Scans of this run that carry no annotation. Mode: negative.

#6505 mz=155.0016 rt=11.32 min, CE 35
Mz 59.0135 Int 100

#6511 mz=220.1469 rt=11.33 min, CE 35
Mz 54.9552 Int 28
Mz 148.0525 Int 26
Mz 205.1230 Int 46
Mz 220.1465 Int 100

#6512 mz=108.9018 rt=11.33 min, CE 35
Mz 67.0297 Int 100
Mz 83.8888 Int 78
Mz 85.4139 Int 85
Mz 92.9076 Int 87
Mz 97.6139 Int 83

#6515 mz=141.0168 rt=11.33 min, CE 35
Mz 59.0135 Int 100

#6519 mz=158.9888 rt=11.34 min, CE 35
Mz 59.0135 Int 100
Mz 61.0176 Int 6

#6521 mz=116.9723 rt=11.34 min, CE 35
Mz 59.0134 Int 100
Mz 70.0211 Int 27
Mz 73.0290 Int 48
Mz 75.0084 Int 38
Mz 99.9252 Int 47

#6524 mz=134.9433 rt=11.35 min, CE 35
Mz 56.0665 Int 36
Mz 59.0135 Int 100
Mz 60.9450 Int 37
Mz 63.0166 Int 41
Mz 70.0215 Int 37
Mz 79.9891 Int 40
Mz 107.9938 Int 38
Mz 112.1447 Int 45

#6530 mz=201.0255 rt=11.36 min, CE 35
Mz 53.9317 Int 19
Mz 59.0135 Int 100
Mz 149.9758 Int 21
Mz 149.9815 Int 19
Mz 150.0191 Int 19

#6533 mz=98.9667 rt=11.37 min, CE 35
Mz 59.0132 Int 38
Mz 60.9926 Int 100
Mz 85.1569 Int 29
Mz 85.1678 Int 33

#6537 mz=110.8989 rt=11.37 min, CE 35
Mz 54.3865 Int 88
Mz 58.7786 Int 89
Mz 75.0281 Int 100
Mz 81.7204 Int 99
Mz 87.1351 Int 87
Mz 99.8162 Int 82
Mz 105.5490 Int 93

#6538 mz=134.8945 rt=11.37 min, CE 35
Mz 54.0260 Int 22
Mz 59.0134 Int 49
Mz 60.9928 Int 23
Mz 99.9252 Int 62
Mz 134.8943 Int 100

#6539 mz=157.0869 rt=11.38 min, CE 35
Mz 59.0135 Int 100

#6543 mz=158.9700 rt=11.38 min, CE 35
Mz 59.0135 Int 100
Mz 61.0176 Int 6

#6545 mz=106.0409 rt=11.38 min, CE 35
Mz 58.0474 Int 10
Mz 59.0135 Int 100
Mz 60.0168 Int 16
Mz 65.0140 Int 16
Mz 99.8653 Int 9
Mz 106.0404 Int 9

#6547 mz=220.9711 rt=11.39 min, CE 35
Mz 59.0135 Int 100
Mz 149.9829 Int 71
Mz 149.9893 Int 52
Mz 150.0082 Int 50
Mz 166.9829 Int 47
Mz 179.9257 Int 39
Mz 205.1232 Int 47

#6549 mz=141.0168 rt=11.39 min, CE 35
Mz 59.0135 Int 100

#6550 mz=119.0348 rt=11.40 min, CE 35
Mz 59.0135 Int 100

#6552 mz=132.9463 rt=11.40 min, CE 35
Mz 59.0135 Int 100
Mz 71.0134 Int 31
Mz 115.0030 Int 27

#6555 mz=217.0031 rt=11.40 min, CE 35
Mz 59.0135 Int 100
Mz 62.0630 Int 6
Mz 76.9348 Int 6
Mz 174.9921 Int 25
Mz 217.0021 Int 9

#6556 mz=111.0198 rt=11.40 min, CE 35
Mz 71.6720 Int 68
Mz 72.7907 Int 77
Mz 81.3579 Int 73
Mz 111.0191 Int 100

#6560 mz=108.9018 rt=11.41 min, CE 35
Mz 51.3131 Int 85
Mz 52.0857 Int 82
Mz 53.7628 Int 88
Mz 53.9187 Int 80
Mz 55.1028 Int 80
Mz 59.8041 Int 88
Mz 63.2918 Int 100
Mz 67.0297 Int 97
Mz 72.1693 Int 74
Mz 76.4134 Int 78

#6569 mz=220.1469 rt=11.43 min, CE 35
Mz 53.2386 Int 32
Mz 59.1358 Int 29
Mz 60.2535 Int 37
Mz 68.7257 Int 37
Mz 78.5406 Int 41
Mz 91.1832 Int 33
Mz 95.4891 Int 40
Mz 106.3297 Int 35
Mz 107.5595 Int 33
Mz 142.8456 Int 36
Mz 202.3377 Int 39
Mz 205.1222 Int 58
Mz 220.1462 Int 100

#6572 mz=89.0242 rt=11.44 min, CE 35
Mz 60.0887 Int 25
Mz 64.8018 Int 24
Mz 73.1854 Int 25
Mz 87.3577 Int 28
Mz 89.0238 Int 100

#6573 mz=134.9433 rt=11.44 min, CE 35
Mz 59.0135 Int 100
Mz 60.9251 Int 44
Mz 65.0141 Int 52
Mz 73.0114 Int 40
Mz 99.9254 Int 81
Mz 111.0922 Int 48
Mz 117.8869 Int 44

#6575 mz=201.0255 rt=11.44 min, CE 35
Mz 50.8745 Int 28
Mz 59.0134 Int 100
Mz 68.5306 Int 20
Mz 69.3498 Int 23
Mz 69.8676 Int 23
Mz 129.7320 Int 24
Mz 173.5536 Int 63
Mz 186.7408 Int 24

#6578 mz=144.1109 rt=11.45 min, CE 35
Mz 58.0842 Int 52
Mz 61.9879 Int 100
Mz 134.0036 Int 49
Mz 144.1104 Int 80

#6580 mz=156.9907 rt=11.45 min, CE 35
Mz 59.0135 Int 100

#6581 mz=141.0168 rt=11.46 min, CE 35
Mz 59.0135 Int 100

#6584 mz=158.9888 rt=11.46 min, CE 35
Mz 59.0135 Int 100
Mz 61.0176 Int 6

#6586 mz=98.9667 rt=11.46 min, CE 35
Mz 56.8860 Int 25
Mz 59.0134 Int 44
Mz 60.9926 Int 100
Mz 71.0534 Int 22
Mz 88.4954 Int 22
Mz 92.5074 Int 26

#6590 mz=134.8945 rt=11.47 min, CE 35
Mz 59.0134 Int 37
Mz 84.0093 Int 18
Mz 99.9252 Int 32
Mz 134.8943 Int 100

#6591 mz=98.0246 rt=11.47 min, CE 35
Mz 93.8335 Int 45
Mz 98.0242 Int 100

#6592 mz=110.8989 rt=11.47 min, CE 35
Mz 53.8557 Int 80
Mz 57.0699 Int 79
Mz 58.5652 Int 91
Mz 60.8221 Int 96
Mz 64.0821 Int 100
Mz 64.5239 Int 84
Mz 72.6681 Int 83
Mz 75.3643 Int 77
Mz 77.3305 Int 96
Mz 86.3610 Int 84

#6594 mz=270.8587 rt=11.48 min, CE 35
Mz 59.0134 Int 88
Mz 59.9117 Int 100
Mz 145.0598 Int 81
Mz 165.0901 Int 90
Mz 232.0076 Int 91

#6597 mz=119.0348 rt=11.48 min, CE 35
Mz 59.0135 Int 100

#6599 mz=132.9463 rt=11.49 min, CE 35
Mz 59.0135 Int 100
Mz 71.0134 Int 27
Mz 96.1112 Int 15
Mz 120.9512 Int 14

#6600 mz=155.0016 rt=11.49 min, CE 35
Mz 59.0135 Int 100

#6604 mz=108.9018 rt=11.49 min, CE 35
Mz 62.6149 Int 91
Mz 67.0297 Int 100
Mz 80.5308 Int 99
Mz 90.6704 Int 92

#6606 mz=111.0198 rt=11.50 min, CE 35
Mz 50.2612 Int 75
Mz 53.6678 Int 100
Mz 55.5912 Int 89
Mz 55.9734 Int 76
Mz 85.4808 Int 82
Mz 85.9355 Int 76
Mz 88.4240 Int 86
Mz 111.0194 Int 95

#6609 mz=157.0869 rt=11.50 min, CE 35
Mz 59.0135 Int 100

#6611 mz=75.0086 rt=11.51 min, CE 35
Mz 50.4877 Int 38
Mz 60.6299 Int 38
Mz 72.8940 Int 34
Mz 75.0082 Int 100

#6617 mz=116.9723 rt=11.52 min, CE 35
Mz 50.0199 Int 32
Mz 50.0288 Int 33
Mz 59.0134 Int 100
Mz 73.0292 Int 33

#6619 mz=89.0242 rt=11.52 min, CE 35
Mz 50.3058 Int 48
Mz 51.4886 Int 47
Mz 53.2040 Int 57
Mz 58.1841 Int 45
Mz 58.3044 Int 49
Mz 59.6667 Int 56
Mz 65.0438 Int 51
Mz 68.6681 Int 49
Mz 69.4120 Int 61
Mz 79.8805 Int 51
Mz 89.0240 Int 100

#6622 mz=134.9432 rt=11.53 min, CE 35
Mz 59.0134 Int 100
Mz 99.9252 Int 55
Mz 107.0359 Int 45
Mz 107.9670 Int 41

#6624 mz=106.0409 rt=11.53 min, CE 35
Mz 51.0064 Int 7
Mz 59.0135 Int 100
Mz 60.0167 Int 16
Mz 62.0522 Int 8
Mz 65.0140 Int 9
Mz 89.0502 Int 7

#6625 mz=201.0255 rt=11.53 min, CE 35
Mz 51.9919 Int 17
Mz 59.0136 Int 100
Mz 66.9521 Int 17
Mz 179.0815 Int 17
Mz 192.0136 Int 16

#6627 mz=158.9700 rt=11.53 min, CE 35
Mz 59.0135 Int 100
Mz 61.0176 Int 5

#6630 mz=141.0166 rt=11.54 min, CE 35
Mz 59.0135 Int 100

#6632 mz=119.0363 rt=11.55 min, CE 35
Mz 59.0135 Int 100

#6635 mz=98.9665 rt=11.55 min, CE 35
Mz 59.0134 Int 75
Mz 60.9928 Int 100
Mz 78.6728 Int 40
Mz 84.1832 Int 39
Mz 84.6193 Int 38
Mz 86.8434 Int 47
Mz 89.2756 Int 38

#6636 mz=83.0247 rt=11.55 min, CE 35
Mz 53.1169 Int 46
Mz 53.3491 Int 42
Mz 65.9980 Int 71
Mz 83.0245 Int 100

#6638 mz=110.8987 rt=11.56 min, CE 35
Mz 58.9833 Int 84
Mz 79.0196 Int 85
Mz 99.1310 Int 100

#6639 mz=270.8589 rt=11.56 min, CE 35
Mz 59.0134 Int 100
Mz 91.8928 Int 57
Mz 93.9242 Int 63
Mz 124.1250 Int 66
Mz 132.9462 Int 77
Mz 155.1320 Int 63

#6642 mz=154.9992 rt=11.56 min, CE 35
Mz 59.0135 Int 100

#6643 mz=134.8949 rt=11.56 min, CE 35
Mz 59.0134 Int 38
Mz 99.9253 Int 45
Mz 134.8941 Int 100

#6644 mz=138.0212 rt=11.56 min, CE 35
Mz 50.9243 Int 6
Mz 52.9529 Int 6
Mz 84.1060 Int 6
Mz 108.0212 Int 59
Mz 113.1204 Int 8
Mz 138.0192 Int 100

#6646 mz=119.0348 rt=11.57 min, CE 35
Mz 59.0135 Int 100

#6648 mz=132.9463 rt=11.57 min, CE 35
Mz 59.0135 Int 100
Mz 71.0134 Int 27
Mz 79.0526 Int 18
Mz 115.0032 Int 37

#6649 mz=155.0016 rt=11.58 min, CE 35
Mz 59.0135 Int 100

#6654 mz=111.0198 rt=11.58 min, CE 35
Mz 55.6274 Int 53
Mz 59.3534 Int 43
Mz 59.7599 Int 40
Mz 68.6602 Int 46
Mz 70.1691 Int 41
Mz 73.4368 Int 45
Mz 80.6186 Int 41
Mz 97.6415 Int 47
Mz 111.0195 Int 100

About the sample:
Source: Vibrio cholerae
Instrument: Thermo Fusion Orbitrap
Genotype: wild type
Method: hilic neg
Strain: N16961 background
Material: bacterial cells
This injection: sample source: Bacterial origin
Data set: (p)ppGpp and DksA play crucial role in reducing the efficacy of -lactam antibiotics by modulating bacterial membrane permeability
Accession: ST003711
